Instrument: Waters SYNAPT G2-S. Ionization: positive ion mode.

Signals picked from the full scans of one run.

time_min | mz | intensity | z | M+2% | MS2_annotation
1.93 | 166.086 | 6.9e4 | - | - | Phenylalanine, C9H11NO2 [M+H]+
1.93 | 118.065 | 3.1e4 | - | - |
1.93 | 290.159 | 1.8e4 | - | - |
1.99 | 136.062 | 2.3e4 | - | - |
1.99 | 217.105 | 1.1e4 | - | - |
1.99 | 245.100 | 9.8e3 | - | - |
1.99 | 155.003 | 5.8e3 | - | - |
2.05 | 359.103 | 3.6e4 | - | - |
2.05 | 229.155 | 1.9e4 | - | - |
2.05 | 116.071 | 1.1e4 | - | - |
2.05 | 173.080 | 5.8e3 | - | - |
2.05 | 136.931 | 2.7e3 | - | - |
2.13 | 188.071 | 1.2e5 | - | - |
2.13 | 146.060 | 5.7e4 | - | - |
2.13 | 316.211 | 2.5e4 | 1 | - |
2.13 | 170.060 | 9.2e3 | - | - |
2.13 | 143.073 | 4.9e3 | - | - |
2.13 | 157.084 | 3.2e3 | - | - |
2.13 | 132.081 | 3.2e3 | - | - |
2.13 | 142.066 | 2.7e3 | - | - |
2.19 | 305.157 | 1.3e5 | - | - |
2.19 | 195.036 | 4.4e4 | - | - |
2.19 | 291.163 | 1.6e4 | - | - |
2.19 | 350.138 | 1.1e4 | - | - |
2.19 | 359.130 | 6.6e3 | - | - |
2.19 | 132.102 | 5.4e3 | - | - |
2.19 | 263.139 | 4.7e3 | - | - |
2.19 | 193.139 | 3.3e3 | - | - |
2.27 | 327.201 | 1.3e4 | - | - |
2.27 | 133.086 | 3.4e3 | - | - |
2.27 | 275.146 | 3.0e3 | - | - |
2.27 | 177.112 | 2.7e3 | - | - |
2.33 | 144.081 | 4.2e4 | - | - |
2.33 | 467.245 | 5.3e3 | - | - |
2.47 | 437.235 | 1.3e5 | 1 | - |
2.47 | 415.253 | 1.3e4 | - | - |
2.47 | 215.125 | 8.2e3 | 1 | - |
2.47 | 179.064 | 7.6e3 | - | - |
2.61 | 481.261 | 1.5e5 | - | - |
2.61 | 459.279 | 1.5e4 | - | - |
